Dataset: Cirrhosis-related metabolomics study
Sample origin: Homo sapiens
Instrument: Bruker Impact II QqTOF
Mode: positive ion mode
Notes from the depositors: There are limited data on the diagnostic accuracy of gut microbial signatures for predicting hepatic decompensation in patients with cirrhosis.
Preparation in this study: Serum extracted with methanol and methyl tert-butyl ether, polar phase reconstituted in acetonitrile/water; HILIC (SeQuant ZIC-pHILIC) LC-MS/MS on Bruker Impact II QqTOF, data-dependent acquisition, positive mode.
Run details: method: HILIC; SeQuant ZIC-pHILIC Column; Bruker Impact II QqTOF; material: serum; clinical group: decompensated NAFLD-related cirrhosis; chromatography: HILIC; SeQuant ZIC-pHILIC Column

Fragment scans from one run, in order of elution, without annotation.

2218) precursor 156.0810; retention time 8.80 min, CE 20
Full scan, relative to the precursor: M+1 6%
peak 69.047 I=999; peak 70.032 I=179; peak 70.050 I=28; peak 81.048 I=131; peak 82.056 I=25; peak 83.063 I=149; peak 88.042 I=794; peak 89.046 I=25; peak 93.048 I=63; peak 110.075 I=962; peak 111.078 I=40; peak 156.081 I=169.

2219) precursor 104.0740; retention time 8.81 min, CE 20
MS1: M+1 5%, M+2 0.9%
peak 104.073 I=999.

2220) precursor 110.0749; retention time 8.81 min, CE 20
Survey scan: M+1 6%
peak 69.048 I=999; peak 110.075 I=883.

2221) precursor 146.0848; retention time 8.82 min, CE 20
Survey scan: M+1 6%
peak 82.068 I=562; peak 98.099 I=142; peak 100.079 I=999; peak 144.106 I=270; peak 146.086 I=406.

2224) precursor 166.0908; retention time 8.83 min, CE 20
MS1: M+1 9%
peak 79.057 I=26; peak 91.057 I=27; peak 93.073 I=35; peak 103.058 I=272; peak 104.061 I=21; peak 107.053 I=33; peak 120.085 I=999; peak 121.088 I=80; peak 131.053 I=29.

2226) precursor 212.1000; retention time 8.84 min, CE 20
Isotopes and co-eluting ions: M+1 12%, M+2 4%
peak 72.083 I=161; peak 88.079 I=42; peak 90.094 I=221; peak 123.015 I=244; peak 168.073 I=88; peak 212.100 I=999.

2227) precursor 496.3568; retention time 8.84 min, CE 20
peak 104.110 I=915; peak 105.115 I=63; peak 184.078 I=999; peak 478.335 I=109.

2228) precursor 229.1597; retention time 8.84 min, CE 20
peak 70.068 I=528; peak 142.090 I=338; peak 229.161 I=999.

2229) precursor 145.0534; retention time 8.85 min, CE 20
peak 82.068 I=672; peak 98.100 I=364; peak 100.079 I=999.

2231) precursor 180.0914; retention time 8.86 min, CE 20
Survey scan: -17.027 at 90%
peak 119.995 I=999.

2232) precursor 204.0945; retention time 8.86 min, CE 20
peak 120.085 I=999.

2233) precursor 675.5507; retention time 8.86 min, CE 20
peak 184.078 I=999; peak 675.557 I=422.

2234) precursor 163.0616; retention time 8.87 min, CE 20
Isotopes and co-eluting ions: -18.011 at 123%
peak 79.057 I=35; peak 91.057 I=27; peak 93.073 I=46; peak 103.058 I=268; peak 107.053 I=30; peak 120.084 I=999; peak 131.053 I=21.

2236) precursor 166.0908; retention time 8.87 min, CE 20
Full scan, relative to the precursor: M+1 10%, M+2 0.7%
peak 93.073 I=26; peak 103.058 I=179; peak 107.053 I=24; peak 120.084 I=999; peak 121.088 I=83; peak 131.053 I=26.

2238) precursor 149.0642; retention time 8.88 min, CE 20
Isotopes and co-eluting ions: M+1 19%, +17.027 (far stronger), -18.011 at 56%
peak 79.057 I=739; peak 103.057 I=999.

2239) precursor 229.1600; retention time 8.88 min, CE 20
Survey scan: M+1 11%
peak 70.068 I=479; peak 142.090 I=513; peak 229.160 I=999.

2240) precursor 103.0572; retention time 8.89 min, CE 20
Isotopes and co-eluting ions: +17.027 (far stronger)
peak 103.057 I=999.

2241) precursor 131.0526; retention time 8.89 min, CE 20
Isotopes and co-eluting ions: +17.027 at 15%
peak 103.058 I=999.

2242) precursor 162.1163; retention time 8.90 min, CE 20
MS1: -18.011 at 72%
peak 79.057 I=57; peak 84.047 I=49; peak 103.058 I=307; peak 107.053 I=59; peak 114.132 I=56; peak 120.085 I=999; peak 162.117 I=252.

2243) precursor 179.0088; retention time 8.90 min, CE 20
peak 104.971 I=599; peak 119.995 I=818; peak 179.010 I=999.

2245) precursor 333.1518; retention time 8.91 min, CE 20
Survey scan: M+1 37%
peak 103.058 I=25; peak 120.085 I=902; peak 121.088 I=88; peak 131.053 I=42; peak 149.064 I=30; peak 166.091 I=999; peak 167.094 I=105; peak 168.074 I=114; peak 273.133 I=34; peak 315.139 I=22; peak 333.150 I=61.

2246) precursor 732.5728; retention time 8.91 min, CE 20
peak 184.078 I=999; peak 732.566 I=511.

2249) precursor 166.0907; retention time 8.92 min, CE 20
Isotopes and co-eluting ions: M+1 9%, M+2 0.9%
peak 79.057 I=24; peak 93.073 I=27; peak 103.058 I=187; peak 107.053 I=29; peak 120.085 I=999; peak 121.088 I=81; peak 131.054 I=21.

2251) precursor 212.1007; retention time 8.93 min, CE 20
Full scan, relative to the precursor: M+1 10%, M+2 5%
peak 72.084 I=173; peak 88.079 I=52; peak 90.094 I=164; peak 123.015 I=243; peak 168.073 I=82; peak 212.100 I=999.

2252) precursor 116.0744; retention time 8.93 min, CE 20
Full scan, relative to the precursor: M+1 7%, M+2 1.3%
peak 70.068 I=999; peak 71.072 I=46; peak 116.075 I=112.

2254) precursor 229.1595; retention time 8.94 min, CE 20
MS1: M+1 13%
peak 70.068 I=579; peak 96.083 I=36; peak 114.059 I=91; peak 116.074 I=468; peak 121.087 I=55; peak 124.079 I=46; peak 142.091 I=416; peak 229.160 I=999.

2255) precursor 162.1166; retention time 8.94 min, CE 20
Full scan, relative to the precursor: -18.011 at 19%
peak 79.056 I=48; peak 84.048 I=23; peak 91.058 I=21; peak 93.073 I=52; peak 103.058 I=263; peak 120.085 I=999; peak 131.052 I=22; peak 162.117 I=196.

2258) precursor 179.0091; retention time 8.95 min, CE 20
peak 102.955 I=220; peak 104.972 I=738; peak 119.995 I=887; peak 179.010 I=999.

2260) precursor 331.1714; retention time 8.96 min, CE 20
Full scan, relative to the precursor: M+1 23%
peak 120.085 I=822; peak 121.088 I=71; peak 149.064 I=36; peak 166.091 I=999; peak 167.094 I=104.

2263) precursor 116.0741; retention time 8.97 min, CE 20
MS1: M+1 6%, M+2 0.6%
peak 70.068 I=999; peak 71.071 I=52; peak 116.074 I=114.

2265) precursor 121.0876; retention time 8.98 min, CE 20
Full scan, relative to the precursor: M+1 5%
peak 65.041 I=28; peak 77.041 I=233; peak 91.057 I=267; peak 92.060 I=22; peak 93.073 I=135; peak 95.052 I=162; peak 102.050 I=43; peak 103.058 I=999; peak 104.061 I=80; peak 105.048 I=345; peak 118.069 I=28; peak 119.076 I=24; peak 121.088 I=113.

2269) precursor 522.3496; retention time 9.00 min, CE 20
peak 104.110 I=976; peak 116.074 I=330; peak 184.078 I=999; peak 520.349 I=372.

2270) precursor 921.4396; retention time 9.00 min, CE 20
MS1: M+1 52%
peak 116.074 I=369; peak 921.449 I=999.

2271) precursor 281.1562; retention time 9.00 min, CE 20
peak 70.068 I=186; peak 116.074 I=999; peak 117.078 I=46.

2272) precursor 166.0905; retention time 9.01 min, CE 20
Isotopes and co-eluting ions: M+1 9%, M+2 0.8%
peak 79.057 I=25; peak 93.073 I=33; peak 103.058 I=245; peak 107.052 I=26; peak 120.085 I=999; peak 121.088 I=79; peak 131.054 I=21.

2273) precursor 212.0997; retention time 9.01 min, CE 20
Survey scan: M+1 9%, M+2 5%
peak 72.083 I=228; peak 86.099 I=23; peak 88.079 I=65; peak 90.094 I=230; peak 123.015 I=264; peak 168.073 I=64; peak 212.100 I=999.

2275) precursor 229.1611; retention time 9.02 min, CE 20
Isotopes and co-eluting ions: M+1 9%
peak 70.068 I=291; peak 116.074 I=999; peak 117.078 I=42.

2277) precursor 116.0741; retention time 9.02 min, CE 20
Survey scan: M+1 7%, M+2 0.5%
peak 70.068 I=999; peak 71.071 I=50; peak 116.074 I=141.

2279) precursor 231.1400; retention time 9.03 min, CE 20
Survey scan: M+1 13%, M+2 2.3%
peak 70.068 I=280; peak 116.074 I=999; peak 117.077 I=54.

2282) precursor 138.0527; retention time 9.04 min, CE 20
peak 138.059 I=999.

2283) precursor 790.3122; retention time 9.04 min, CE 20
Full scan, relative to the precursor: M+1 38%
peak 184.077 I=554; peak 222.103 I=259; peak 292.109 I=318; peak 384.159 I=406; peak 787.613 I=999; peak 788.622 I=925.

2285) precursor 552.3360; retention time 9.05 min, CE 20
peak 116.075 I=999.

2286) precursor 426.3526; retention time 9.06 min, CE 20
peak 85.031 I=999; peak 116.074 I=520; peak 424.349 I=608.

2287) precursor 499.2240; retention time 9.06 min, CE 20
peak 104.110 I=576; peak 116.075 I=439; peak 184.078 I=656; peak 185.083 I=107; peak 204.091 I=189; peak 222.103 I=181; peak 384.159 I=289; peak 496.346 I=798; peak 497.350 I=999.

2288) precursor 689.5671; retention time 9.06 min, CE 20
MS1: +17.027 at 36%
peak 116.074 I=300; peak 184.078 I=999; peak 689.566 I=459.

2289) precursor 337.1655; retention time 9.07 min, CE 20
peak 70.068 I=130; peak 116.074 I=999; peak 117.078 I=115; peak 175.091 I=110.

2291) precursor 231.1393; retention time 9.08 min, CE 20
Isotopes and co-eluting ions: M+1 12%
peak 70.068 I=267; peak 116.074 I=999; peak 117.078 I=54.

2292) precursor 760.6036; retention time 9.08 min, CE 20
peak 116.074 I=27; peak 184.078 I=999; peak 185.081 I=51; peak 758.579 I=900.

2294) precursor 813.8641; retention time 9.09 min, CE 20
peak 116.074 I=999; peak 184.078 I=592; peak 811.608 I=201; peak 811.677 I=232.

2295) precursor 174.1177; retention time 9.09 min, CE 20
peak 70.068 I=721; peak 116.075 I=999; peak 174.117 I=127.

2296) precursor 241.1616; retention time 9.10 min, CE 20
peak 241.159 I=999.

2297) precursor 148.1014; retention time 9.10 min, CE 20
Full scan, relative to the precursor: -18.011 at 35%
peak 74.026 I=999; peak 79.057 I=281; peak 100.115 I=165; peak 103.058 I=593.

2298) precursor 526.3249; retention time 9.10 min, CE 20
peak 104.111 I=377; peak 116.074 I=663; peak 184.078 I=441; peak 524.378 I=999.

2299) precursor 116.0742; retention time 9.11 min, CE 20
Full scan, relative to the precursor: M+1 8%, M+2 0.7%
peak 70.068 I=999; peak 71.071 I=47; peak 116.074 I=112.

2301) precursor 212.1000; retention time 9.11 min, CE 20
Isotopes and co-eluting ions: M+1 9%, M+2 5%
peak 72.083 I=189; peak 88.079 I=59; peak 90.095 I=181; peak 123.015 I=233; peak 168.074 I=86; peak 212.100 I=999.

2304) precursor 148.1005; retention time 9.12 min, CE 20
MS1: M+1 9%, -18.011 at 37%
peak 74.026 I=999; peak 79.057 I=61; peak 84.084 I=67; peak 103.058 I=169.

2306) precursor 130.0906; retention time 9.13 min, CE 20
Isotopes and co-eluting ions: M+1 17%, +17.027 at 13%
peak 84.084 I=735; peak 86.099 I=414; peak 103.058 I=999.

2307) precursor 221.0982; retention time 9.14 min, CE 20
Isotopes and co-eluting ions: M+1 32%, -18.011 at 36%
peak 120.085 I=373; peak 130.069 I=999; peak 132.048 I=865; peak 157.080 I=460; peak 158.065 I=613; peak 175.091 I=799; peak 203.086 I=509.

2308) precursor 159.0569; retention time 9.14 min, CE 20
peak 70.068 I=999.

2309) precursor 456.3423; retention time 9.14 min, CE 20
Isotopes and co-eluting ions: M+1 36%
peak 85.032 I=127; peak 116.074 I=297; peak 456.337 I=999.
